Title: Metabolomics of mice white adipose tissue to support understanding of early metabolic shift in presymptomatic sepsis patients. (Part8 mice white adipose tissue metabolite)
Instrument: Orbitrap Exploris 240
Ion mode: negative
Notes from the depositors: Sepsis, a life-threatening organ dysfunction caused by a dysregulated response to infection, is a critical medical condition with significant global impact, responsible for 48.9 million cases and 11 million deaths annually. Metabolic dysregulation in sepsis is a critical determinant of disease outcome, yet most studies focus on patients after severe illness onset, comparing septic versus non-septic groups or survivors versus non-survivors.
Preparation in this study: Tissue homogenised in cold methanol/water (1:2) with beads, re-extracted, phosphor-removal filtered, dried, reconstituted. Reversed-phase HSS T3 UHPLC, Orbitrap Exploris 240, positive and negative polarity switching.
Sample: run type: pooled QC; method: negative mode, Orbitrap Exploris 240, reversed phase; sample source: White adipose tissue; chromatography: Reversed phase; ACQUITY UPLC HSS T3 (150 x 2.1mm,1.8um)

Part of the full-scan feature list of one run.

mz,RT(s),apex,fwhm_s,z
133.906,411,3.9e4,3,-
286.039,411,3.3e4,3,-
236.979,411,9.9e4,5,-
499.239,411,8.1e4,3,-
300.193,411,7.4e4,3,-
230.140,411,7.4e4,3,-
385.246,411,3.5e4,3,-
357.948,412,1.5e5,3,-
311.943,412,1.4e5,3,-
301.914,412,1.3e5,3,1
329.953,412,1.1e5,3,-
347.919,412,1.1e5,3,-
328.995,412,8.6e4,3,-
340.224,412,4.2e4,4,-
371.230,413,7.0e4,5,-
179.035,413,5.4e4,3,-
357.214,414,9.7e4,3,-
279.112,414,5.5e4,3,-
131.071,414,1.3e5,5,-
243.135,414,1.3e5,3,-
314.209,414,1.1e5,5,-
330.204,414,9.4e4,3,-
346.181,414,8.6e4,3,-
198.114,414,6.5e4,3,-
460.174,414,3.0e4,3,-
516.287,415,1.2e5,3,-
454.267,415,7.8e4,3,-
462.186,416,2.0e5,2,-
360.196,416,1.1e5,3,-
316.167,416,1.1e5,2,-
332.172,416,4.0e4,3,-
515.234,416,3.6e4,3,-
274.166,417,7.7e4,3,-
547.239,417,4.6e4,3,-
333.178,417,1.0e5,3,-
306.159,417,6.0e4,3,-
433.246,417,5.8e4,3,-
316.187,417,5.5e4,3,-
270.182,417,4.9e4,3,-
164.035,417,3.0e4,3,-
514.325,418,6.8e4,3,-
487.306,418,6.0e4,3,-
378.203,418,6.0e4,3,-
795.437,418,4.4e4,3,-
406.235,418,3.3e4,6,-
527.270,418,8.7e4,3,-
763.397,418,5.4e4,3,-
372.214,418,4.7e4,7,-
243.026,418,4.0e4,3,-
459.283,418,3.8e4,3,-
476.273,418,3.4e4,3,-
165.056,418,3.0e4,4,-
763.940,419,5.9e4,3,-
344.219,419,5.4e4,3,-
449.254,419,4.8e4,3,-
435.225,419,3.7e4,3,-
413.277,419,3.7e4,3,-
172.098,420,1.9e5,3,-
456.233,420,1.4e5,4,1
127.076,420,1.2e5,3,-
280.952,420,1.1e5,3,-
334.178,420,6.4e4,3,-
378.217,420,4.8e4,7,-
199.043,420,1.0e5,3,-
196.025,420,8.0e4,3,-
103.040,420,7.1e4,4,-
358.198,420,5.3e4,8,-
350.151,420,4.9e4,3,-
163.040,420,4.7e4,3,-
111.082,420,4.4e4,3,-
429.272,420,3.3e4,3,-
415.235,421,7.3e4,3,-
394.903,421,6.5e4,16,-
180.989,422,1.4e5,4,-
137.024,422,5.8e4,4,-
173.909,422,3.5e4,21,-
374.212,422,1.4e5,4,-
488.205,422,8.8e4,3,-
241.054,422,4.5e4,3,-
133.907,422,4.4e4,15,-
274.112,423,8.0e4,3,-
157.087,423,6.9e4,3,-
225.008,423,5.6e4,5,-
334.036,423,5.1e4,4,-
387.941,423,4.8e4,3,-
333.156,423,4.1e4,7,-
324.007,423,3.8e4,3,-
524.775,423,3.2e4,53,-
376.224,424,1.6e5,3,-
364.188,424,8.8e4,3,-
499.239,424,7.2e4,2,-
490.218,424,5.2e4,3,-
201.113,424,4.7e4,3,-
565.322,424,4.4e4,3,-
392.183,424,4.4e4,3,-
285.080,424,7.9e4,3,-
217.108,424,7.7e4,3,-
182.989,424,7.6e4,8,-
514.325,424,6.5e4,3,-
487.306,424,6.3e4,3,-
497.335,424,5.8e4,3,-
421.223,424,4.8e4,3,-
398.172,424,3.1e4,3,-
348.193,425,4.0e4,3,-
825.419,426,1.8e5,3,2
230.986,426,1.3e5,3,-
146.961,426,8.5e4,123,-
255.087,426,8.0e4,3,-
561.255,426,7.9e4,3,1
483.239,426,5.4e4,3,-
510.258,426,4.6e4,3,-
294.982,426,4.4e4,3,-
175.098,426,4.3e4,3,-
711.442,427,4.4e4,3,-
257.103,427,4.1e4,3,-
493.267,427,4.0e4,3,-
399.160,427,4.9e4,3,-
198.041,427,3.3e4,3,-
447.261,427,3.3e4,4,-
253.145,429,5.9e4,3,-
843.903,429,3.2e4,3,-
243.124,429,7.8e4,5,-
213.015,429,4.5e4,4,-
356.255,430,1.5e5,7,-
498.330,430,1.5e5,3,-
343.140,430,1.3e5,3,-
372.214,430,8.6e4,3,-
297.135,430,4.3e4,3,-
333.111,430,3.9e4,3,-
193.051,430,3.3e4,3,-
376.224,431,1.1e5,4,-
470.249,431,6.4e4,7,-
415.235,431,1.2e5,3,-
398.191,431,7.1e4,3,-
151.113,431,6.3e4,3,-
195.103,431,6.0e4,3,-
490.217,431,4.3e4,3,-
347.193,431,4.1e4,3,-
219.066,431,3.6e4,3,-
504.233,432,6.0e4,3,-
231.124,433,4.1e4,3,-
335.110,433,7.0e4,5,-
375.166,433,4.7e4,3,-
173.082,434,1.0e5,5,-
183.005,435,1.3e5,3,-
167.108,435,8.9e4,4,-
175.098,435,4.0e4,3,-
294.982,435,3.4e4,5,-
185.082,435,1.7e5,5,1
360.239,435,5.9e4,3,-
121.029,435,5.2e4,7,-
205.035,435,3.5e4,21,-
249.032,436,1.1e5,3,-
243.124,436,9.8e4,5,-
281.010,436,5.7e4,3,-
391.243,436,4.8e4,8,-
322.941,436,4.4e4,3,-
301.931,436,9.4e4,5,-
410.896,436,6.1e4,3,-
307.968,436,3.8e4,3,-
289.906,436,3.1e4,3,-
329.927,437,1.6e5,3,-
125.097,437,1.5e5,3,-
242.038,437,1.5e5,3,-
287.044,437,1.1e5,3,-
225.008,437,1.1e5,3,-
209.080,437,1.0e5,3,-
243.036,437,9.2e4,3,-
287.023,437,8.8e4,3,-
299.096,437,6.6e4,4,-
277.016,437,6.3e4,3,-
331.924,437,5.5e4,3,-
355.010,437,4.7e4,3,-
332.020,437,3.6e4,3,-
422.997,437,3.2e4,3,-
230.986,438,3.4e4,6,-
255.124,438,3.1e4,17,-
155.071,438,6.2e4,3,-
348.051,439,8.8e4,3,-
255.070,439,5.6e4,3,-
338.023,439,5.4e4,3,-
203.129,439,3.1e4,3,-
226.145,440,8.0e4,3,-
271.166,440,5.6e4,3,-
275.150,440,3.5e4,3,-
145.087,441,9.2e4,3,-
717.395,441,7.6e4,3,-
303.145,442,7.3e4,3,-
301.023,442,6.3e4,4,-
431.030,442,6.0e4,5,-
301.006,442,3.3e4,11,-
300.026,443,8.8e4,3,-
253.051,443,5.7e4,3,-
375.025,443,4.3e4,4,-
255.062,443,1.1e5,3,-
357.196,443,1.1e5,3,-
371.255,443,7.9e4,3,-
199.098,443,4.9e4,4,-
259.119,443,3.6e4,6,-
357.966,444,1.0e5,3,-
357.009,444,3.7e4,4,-
225.025,445,1.8e5,3,-
625.430,445,1.8e5,3,1
671.436,445,1.1e5,3,-
739.423,445,1.1e5,3,-
661.407,445,8.4e4,3,-
242.038,445,6.5e4,3,-
383.966,445,6.4e4,3,-
688.427,445,5.9e4,3,-
398.939,445,5.3e4,3,-
243.036,445,5.1e4,4,-
355.032,445,3.1e4,3,-
554.393,446,7.8e4,3,-
210.077,446,6.4e4,2,-
265.108,446,4.7e4,5,-
251.129,447,5.6e4,2,-
313.112,447,3.5e4,4,-
415.954,448,6.2e4,10,-
257.139,448,3.7e4,20,-
403.197,448,3.7e4,4,-
271.166,449,3.1e4,3,-
165.979,450,1.6e5,3,-
159.103,450,6.5e4,3,-
253.145,450,3.5e4,3,-
168.103,451,6.8e4,3,-
112.988,451,5.4e4,6,-
435.958,452,1.0e5,3,-
231.103,452,5.5e4,3,-
185.118,452,1.1e5,3,-
269.085,452,6.5e4,3,-
188.951,453,1.5e5,3,-
144.962,453,1.1e5,3,-
190.948,453,1.1e5,3,-
294.065,453,6.8e4,3,-
532.790,453,3.3e4,28,-
417.213,454,1.0e5,3,-
134.987,455,1.8e5,3,-
152.035,455,8.6e4,3,-
287.150,455,7.1e4,3,-
265.108,455,3.9e4,3,-
345.156,456,9.2e4,3,-
159.103,456,6.0e4,3,-
209.085,456,4.3e4,3,-
462.878,457,1.1e5,82,-
384.861,457,8.8e4,101,-
395.893,457,3.1e4,20,-
271.155,458,3.5e4,4,-
318.872,458,3.3e4,23,-
399.977,458,1.2e5,10,1
221.082,458,8.5e4,3,-
389.949,458,4.5e4,8,-
84.991,458,3.6e4,37,-
102.934,459,6.3e4,15,-
239.129,459,3.2e4,9,-
325.166,460,3.3e4,3,-
413.191,460,6.3e4,3,-
384.935,460,5.5e4,76,-
442.167,460,4.4e4,30,-
241.145,460,3.7e4,11,-
678.797,460,3.1e4,5,-
102.957,461,3.9e4,67,-
223.899,461,3.5e4,5,-
329.086,462,1.2e5,3,-
373.045,462,5.5e4,6,-
505.049,462,3.5e4,6,-
269.139,462,3.5e4,9,-
484.834,462,3.4e4,16,-
666.841,462,3.1e4,14,-
102.933,462,6.0e4,5,-
415.234,462,4.2e4,3,-
390.872,462,3.0e4,23,-
173.118,463,7.6e4,6,-
470.198,463,3.6e4,7,-
387.099,464,1.8e5,3,-
426.952,464,1.6e5,3,-
223.028,464,1.6e5,3,-
199.134,464,1.6e5,3,-
249.113,464,1.1e5,4,-
377.070,464,7.6e4,3,-
133.906,464,6.3e4,11,-
481.962,464,6.1e4,3,-
342.101,464,5.7e4,3,-
433.104,464,5.2e4,3,-
489.973,464,4.7e4,9,-
152.978,464,4.5e4,66,-
440.041,464,4.0e4,3,-
281.027,464,1.8e5,3,-
429.051,464,1.6e5,4,-
315.058,464,1.6e5,3,-
411.979,464,1.4e5,3,-
457.982,464,9.5e4,3,-
211.134,464,6.7e4,5,-
385.021,464,5.4e4,4,-
227.129,464,4.7e4,4,-
214.926,464,3.5e4,17,-
329.233,465,8.9e4,5,-
416.207,466,1.2e5,3,-
115.921,466,8.9e4,6,-
133.907,466,8.2e4,6,-
223.901,466,6.9e4,15,-
219.951,466,4.7e4,11,-
193.857,466,3.3e4,3,-
103.920,466,3.1e4,20,-
396.891,466,8.6e4,77,-
253.145,467,1.1e5,5,-
327.164,467,3.9e4,5,-
449.951,468,1.5e5,3,-
102.934,468,7.7e4,10,-
451.949,468,5.9e4,3,-
619.767,468,5.7e4,16,-
324.835,468,5.2e4,16,-
289.895,468,3.1e4,7,-
193.087,468,1.2e5,3,-
616.769,468,4.5e4,12,-
744.784,468,4.1e4,55,-
187.842,469,3.4e4,15,-
398.887,469,3.2e4,28,-
427.990,470,1.9e5,3,-
484.915,470,1.8e5,3,-
447.980,470,1.7e5,3,-
400.972,470,1.6e5,3,-
338.984,470,1.4e5,2,-
377.946,470,1.3e5,3,-
433.964,470,1.1e5,2,-
316.948,470,1.1e5,83,-
328.956,470,1.0e5,3,-
223.028,470,9.4e4,3,-
417.961,470,9.2e4,3,-
538.826,470,3.7e4,76,-
203.074,470,3.5e4,21,-
477.779,470,3.4e4,36,-
756.740,471,3.8e4,26,-
214.926,471,3.3e4,20,-
229.145,472,1.2e5,3,-
343.893,472,4.1e4,52,-
240.855,472,3.5e4,6,-
690.694,472,3.2e4,25,-
754.740,472,6.1e4,33,-
219.951,473,7.1e4,13,-
237.930,473,4.4e4,38,-
189.940,473,3.1e4,24,-
822.727,473,3.0e4,9,-
608.809,474,1.4e5,80,-
315.181,474,1.1e5,3,-
530.866,474,8.5e4,45,-
473.836,474,7.8e4,86,-
349.903,474,4.9e4,69,-
486.786,474,4.6e4,22,-
289.895,474,3.8e4,3,-
256.921,474,3.4e4,28,-
105.017,474,3.1e4,5,-
476.776,474,1.7e5,124,-
420.250,474,1.1e5,3,-
676.797,474,7.9e4,79,-
327.906,474,3.9e4,55,-
386.859,474,3.8e4,58,-
270.971,474,3.4e4,7,-
459.981,475,1.5e5,3,-
129.976,475,1.1e5,110,-
223.901,475,8.4e4,8,-
449.952,475,5.4e4,3,-
341.179,475,4.0e4,7,-
126.905,475,3.5e4,6,-
582.881,475,3.2e4,24,-
464.880,475,3.0e4,55,-
443.949,476,9.3e4,3,-
362.941,476,5.9e4,51,-
183.856,476,3.6e4,27,-
147.947,476,3.4e4,23,-
83.931,476,3.4e4,11,-
106.944,476,3.3e4,6,-
126.874,476,3.3e4,5,-
98.939,476,7.4e4,3,-
102.934,476,7.3e4,3,-
548.798,477,4.4e4,50,-
507.876,477,3.7e4,9,-
347.841,477,3.2e4,24,-
620.764,478,1.0e5,82,-
393.894,478,5.3e4,68,-
103.920,478,4.0e4,55,-
330.899,478,3.2e4,44,-
380.922,478,3.1e4,18,-
438.098,478,1.8e5,3,-
223.134,478,1.1e5,3,-
418.041,478,1.0e5,3,-
239.067,478,1.0e5,4,-
483.792,478,3.5e4,12,-
180.067,479,7.2e4,3,-
102.934,479,6.3e4,5,-
141.868,479,4.6e4,17,-
159.893,479,4.0e4,9,-
672.780,479,3.7e4,26,-
256.867,479,3.3e4,3,-
474.835,480,1.6e5,77,-
435.206,480,7.5e4,4,-
452.923,480,5.1e4,47,-
340.203,480,3.2e4,6,-
328.827,481,1.2e5,76,-
195.139,481,9.8e4,3,-
131.952,481,6.3e4,57,-
